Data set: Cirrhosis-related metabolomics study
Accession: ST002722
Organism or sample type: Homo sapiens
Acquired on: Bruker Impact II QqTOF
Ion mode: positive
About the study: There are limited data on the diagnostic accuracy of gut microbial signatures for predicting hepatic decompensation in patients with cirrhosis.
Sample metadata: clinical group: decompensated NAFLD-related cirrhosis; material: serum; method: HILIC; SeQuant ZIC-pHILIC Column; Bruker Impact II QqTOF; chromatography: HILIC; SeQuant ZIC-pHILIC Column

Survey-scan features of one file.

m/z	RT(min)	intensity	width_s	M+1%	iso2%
136.081	9.49	8.8e4	9	-	-
585.279	9.49	3.9e4	12	40	-
258.117	9.49	2.6e4	9	10	-
123.049	9.49	1.9e4	9	-	-
749.392	9.49	1.6e4	12	-	-
342.271	9.49	1.2e4	9	-	-
370.304	9.49	1.1e4	12	-	-
146.065	9.49	9.1e3	12	-	-
368.288	9.49	8.5e3	12	-	-
134.087	9.49	4.3e3	12	-	-
162.118	9.54	1.6e6	9	-	-
114.071	9.54	7.3e5	9	-	-
246.213	9.54	1.7e5	9	-	-
198.104	9.54	1.0e5	15	8	2
229.162	9.54	2.0e4	12	14	-
145.055	9.54	1.4e4	15	-	-
358.376	9.54	6.9e3	9	-	-
144.107	9.54	6.0e3	12	-	-
141.071	9.54	5.7e3	9	-	-
85.032	9.54	4.7e3	15	-	-
314.349	9.54	3.2e3	9	-	-
181.097	9.54	3.1e3	15	-	-
241.161	9.54	3.0e3	12	-	-
616.185	9.54	2.8e3	12	45	-
162.082	9.59	3.4e3	15	-	-
127.044	9.59	3.4e3	36	-	-
132.082	9.64	1.6e5	15	5	-
104.111	9.69	2.1e5	9	-	-
129.071	9.74	1.6e5	15	6	1
83.064	9.74	4.5e3	15	-	-
203.059	9.79	2.5e4	18	8	-
383.124	9.79	6.2e3	21	17	-
126.108	9.79	3.4e3	12	-	-
152.043	9.79	3.1e3	15	-	-
90.059	9.84	1.5e5	12	3	-
180.093	9.84	4.0e4	18	-	-
163.066	9.84	2.3e4	18	8	-
270.126	9.84	8.2e3	12	-	-
733.342	9.84	6.7e3	18	64	-
166.059	9.84	3.6e3	15	-	-
187.103	9.84	3.4e3	15	-	-
169.042	9.93	8.1e4	12	8	-
134.087	9.93	8.0e3	12	-	-
120.070	9.98	9.2e4	12	5	-
102.060	9.98	1.6e4	15	-	-
74.064	9.98	1.2e4	15	-	-
142.053	10.04	6.3e3	12	-	-
169.064	10.13	1.1e4	14	-	-
205.136	10.18	4.4e3	11	-	-
293.153	10.22	4.6e3	11	-	-
147.082	10.22	1.1e6	12	5	1
130.055	10.22	6.3e5	12	5	1
84.048	10.22	2.9e4	12	5	-
101.075	10.22	2.4e4	12	5	-
118.066	10.22	1.3e4	8	-	-
713.076	10.32	1.7e4	21	29	91
711.079	10.32	1.5e4	18	36	-
76.043	10.32	1.5e4	9	-	-
605.073	10.32	9.9e3	18	-	-
607.070	10.32	9.5e3	18	-	-
660.073	10.32	9.0e3	18	10	69
717.071	10.32	8.8e3	18	14	38
658.076	10.32	7.5e3	18	12	-
709.083	10.32	7.1e3	21	26	-
606.072	10.32	6.8e3	18	-	-
608.068	10.32	6.3e3	18	-	-
793.579	10.32	4.6e3	18	-	-
499.065	10.32	4.6e3	18	-	-
604.075	10.32	4.5e3	18	-	-
794.577	10.32	4.5e3	18	73	42
792.581	10.32	4.4e3	18	-	-
603.076	10.32	4.3e3	18	-	-
656.078	10.32	4.2e3	21	-	-
791.583	10.32	3.8e3	15	-	-
664.067	10.32	3.6e3	18	-	-
501.063	10.32	3.2e3	18	-	-
497.070	10.32	3.2e3	18	-	-
554.067	10.32	3.1e3	18	41	-
446.062	10.32	3.1e3	18	46	52
179.046	10.32	3.0e3	21	-	-
113.112	10.32	3.0e3	15	-	-
609.067	10.37	5.4e3	18	34	34
198.104	10.37	5.0e3	32	-	-
137.076	10.37	4.3e3	15	-	-
177.050	10.37	3.6e3	18	-	-
126.027	10.42	1.7e4	12	-	-
159.082	10.52	1.4e5	15	7	1
133.066	10.52	5.8e4	15	5	-
87.059	10.52	8.2e3	15	-	-
116.039	10.52	4.6e3	15	-	-
70.069	10.52	3.0e3	21	-	-
148.066	10.57	3.3e5	12	6	1
176.109	10.57	2.1e5	15	7	1
102.059	10.57	2.9e4	12	-	-
84.048	10.57	1.5e4	12	-	-
113.076	10.57	8.6e3	15	-	-
116.075	10.57	3.6e3	17	-	-
106.054	10.61	3.9e4	12	4	-
212.102	10.61	8.6e3	18	-	-
310.122	10.61	5.9e3	12	-	-
162.082	10.61	5.8e3	20	-	-
276.151	10.61	4.7e3	17	-	-
155.048	10.61	4.5e3	15	-	-
170.048	10.61	3.9e3	12	-	-
88.044	10.61	3.8e3	20	-	-
276.126	10.66	3.3e4	9	-	-
280.146	10.66	2.3e4	17	16	-
223.099	10.66	1.6e4	17	10	-
294.162	10.66	1.3e4	17	18	-
170.098	10.66	1.3e4	19	11	-
262.136	10.66	1.1e4	17	15	-
287.658	10.66	3.7e3	9	-	-
128.037	10.66	3.6e3	12	-	-
328.146	10.66	3.0e3	17	-	-
278.653	10.66	2.8e3	9	-	-
252.115	10.71	3.6e3	14	-	-
195.038	10.71	3.4e3	8	-	-
234.104	10.71	2.9e3	16	-	-
288.082	10.71	2.8e3	11	-	-
574.305	10.76	3.2e3	13	30	-
134.050	10.80	7.5e3	14	-	-
383.124	10.91	4.2e3	9	-	-
309.137	10.95	1.6e4	35	17	4
203.059	10.95	8.6e3	9	8	-
198.104	10.95	4.4e3	9	-	-
241.038	12.04	8.5e3	14	-	-
156.083	12.64	2.2e4	45	-	-
110.076	12.64	3.7e3	42	-	-
133.033	12.77	3.1e4	9	-	-
310.200	12.77	2.9e3	14	-	-
248.028	12.77	2.8e3	11	-	-
315.239	12.86	3.2e3	18	-	-
309.136	12.95	2.8e3	22	-	-
156.083	13.02	2.4e4	70	-	-
110.076	13.02	4.4e3	40	-	-
170.099	13.05	1.1e4	28	11	-
178.065	13.39	3.0e3	67	-	-
203.157	14.49	1.2e4	23	-	-
189.166	14.57	5.6e3	21	-	-
175.150	14.78	2.9e3	14	-	-
83.026	14.97	3.4e3	41	-	-
161.135	15.33	6.3e3	16	-	-
309.173	15.73	1.1e4	20	-	-
295.157	15.98	6.2e3	11	17	-
169.101	16.10	6.1e3	19	-	-
84.085	16.12	8.8e3	17	6	-
147.118	16.16	2.3e5	17	7	-
130.092	16.16	7.5e4	17	8	1
293.226	16.16	6.0e3	20	19	-
129.107	16.20	4.2e3	17	-	-
118.091	16.57	6.3e3	387	-	-
133.103	16.60	6.8e4	17	7	-
116.076	16.60	4.0e4	17	7	-
115.092	16.60	1.1e4	18	-	-
189.141	16.60	6.8e3	20	-	-
265.194	16.60	4.1e3	15	12	-
155.085	16.60	3.4e3	22	-	-
70.069	16.60	3.1e3	16	-	-
83.026	16.88	2.7e3	21	-	-
175.125	17.06	4.7e4	20	8	-
568.989	17.11	3.8e3	13	-	-
197.107	17.16	8.1e3	19	-	-
486.984	17.16	4.9e3	13	-	-
732.994	17.16	3.7e3	16	-	-
650.991	17.16	3.6e3	15	-	-
814.998	17.16	3.2e3	12	-	-
219.090	17.22	7.7e3	19	-	-
788.015	17.22	4.2e3	54	-	-
706.012	17.22	3.2e3	51	-	-
383.096	17.22	2.7e3	18	-	-
90.981	17.27	5.1e3	66	-	-
502.004	17.27	4.1e3	57	-	-
747.012	17.37	1.3e4	57	21	10
254.990	17.47	3.1e4	54	7	2
583.005	17.47	1.8e4	60	19	7
665.008	17.47	1.6e4	57	18	-
754.021	17.47	1.1e4	45	-	-
172.986	17.47	1.0e4	57	9	-
713.018	17.47	1.0e4	48	43	-
925.536	17.47	7.0e3	33	98	-
795.524	17.47	5.0e3	45	18	-
993.021	17.47	4.5e3	51	29	13
107.001	17.47	4.3e3	51	-	-
877.528	17.47	4.3e3	42	16	-
597.522	17.47	3.3e3	39	-	-
597.020	17.52	1.9e5	42	16	5
761.028	17.52	8.8e4	36	21	5
843.031	17.52	6.4e4	36	24	6
720.027	17.52	2.6e4	36	47	-
802.030	17.52	2.5e4	33	19	-
884.034	17.52	1.6e4	36	56	-
269.025	17.52	1.4e4	15	-	-
829.015	17.52	1.2e4	54	25	12
836.024	17.52	1.1e4	42	21	-
187.016	17.52	1.0e4	24	-	-
672.017	17.52	7.6e3	48	17	-
631.015	17.52	5.8e3	48	38	-
336.994	17.52	4.1e3	57	-	-
918.528	17.52	3.7e3	42	19	-
959.529	17.52	3.5e3	39	17	-
269.006	17.57	1.1e6	36	6	1
104.997	17.57	8.8e5	51	-	-
187.001	17.57	7.4e5	42	4	1
515.017	17.57	3.5e5	39	12	3
433.013	17.57	3.3e5	39	11	3
679.024	17.57	1.2e5	42	19	5
351.009	17.57	1.2e5	39	9	3
925.035	17.57	2.9e4	36	24	6
501.001	17.57	2.6e4	60	-	-
638.023	17.57	1.7e4	36	17	-
81.035	17.57	1.5e4	63	-	-
802.532	17.57	1.2e4	33	14	-
761.530	17.57	1.1e4	33	12	-
795.022	17.57	1.1e4	42	20	-
843.533	17.57	1.1e4	33	144	-
638.525	17.57	5.8e3	39	49	-
1000.032	17.57	4.9e3	36	29	-
836.526	17.57	4.9e3	45	18	-
966.037	17.62	9.5e3	33	65	-
679.526	17.62	8.7e3	36	11	-
959.029	17.62	6.2e3	39	-	-
754.523	17.62	5.0e3	48	46	-
672.518	17.62	3.0e3	48	43	-
418.997	17.67	1.8e4	57	14	5
877.026	17.67	7.8e3	42	-	-
918.027	17.67	7.0e3	42	24	-
911.019	17.67	6.4e3	54	-	-
106.000	17.72	2.0e4	51	-	-
123.008	17.72	5.7e3	51	-	-
859.003	18.01	5.5e3	15	28	-
120.971	18.06	4.7e4	30	4	8
284.980	18.06	4.7e4	24	8	10
202.976	18.06	3.9e4	24	5	10
530.991	18.06	3.0e4	21	15	11
448.987	18.06	2.7e4	21	11	10
612.995	18.06	1.9e4	21	17	11
366.983	18.06	1.4e4	24	-	-
694.998	18.06	1.2e4	18	22	-
777.002	18.06	8.4e3	18	25	-
516.975	18.06	7.2e3	27	17	16
680.982	18.06	5.1e3	27	-	-
762.985	18.06	4.4e3	21	-	-
844.990	18.06	3.3e3	18	28	-
598.979	18.11	6.1e3	21	16	12
434.972	18.11	5.6e3	27	18	-
792.975	18.11	4.1e3	18	-	-
778.962	18.11	3.4e3	21	-	-
546.965	18.16	1.4e4	21	14	17
464.961	18.16	1.3e4	24	13	19
628.969	18.16	8.9e3	21	19	-
270.964	18.16	6.2e3	30	-	-
710.971	18.16	5.4e3	21	25	27
726.946	18.16	2.8e3	24	-	-
300.954	18.21	1.6e4	29	9	17
532.949	18.21	6.8e3	21	13	19
614.953	18.21	4.8e3	24	19	25
450.946	18.21	4.2e3	29	18	24
696.956	18.21	3.8e3	15	22	23
218.950	18.26	1.6e4	31	7	16
562.939	18.26	6.3e3	24	17	25
382.957	18.26	6.1e3	27	15	19
644.943	18.26	4.3e3	21	20	25
548.923	18.26	3.8e3	26	21	27
480.934	18.31	5.1e3	25	16	28
286.938	18.31	3.9e3	30	-	-
630.926	18.31	3.4e3	21	-	-
234.924	18.31	3.0e3	27	-	-
136.946	18.36	6.9e4	31	3	15
398.931	18.36	2.9e3	25	-	-
316.928	18.41	6.2e3	25	-	-
466.920	18.41	3.1e3	25	-	-
122.930	18.50	6.8e3	27	-	-
118.091	21.51	4.1e3	517	-	-
83.026	24.25	6.6e3	474	-	-
228.202	27.75	1.1e4	70	17	-
250.185	27.83	3.7e3	59	-	-
73.069	29.36	4.1e3	47	-	-
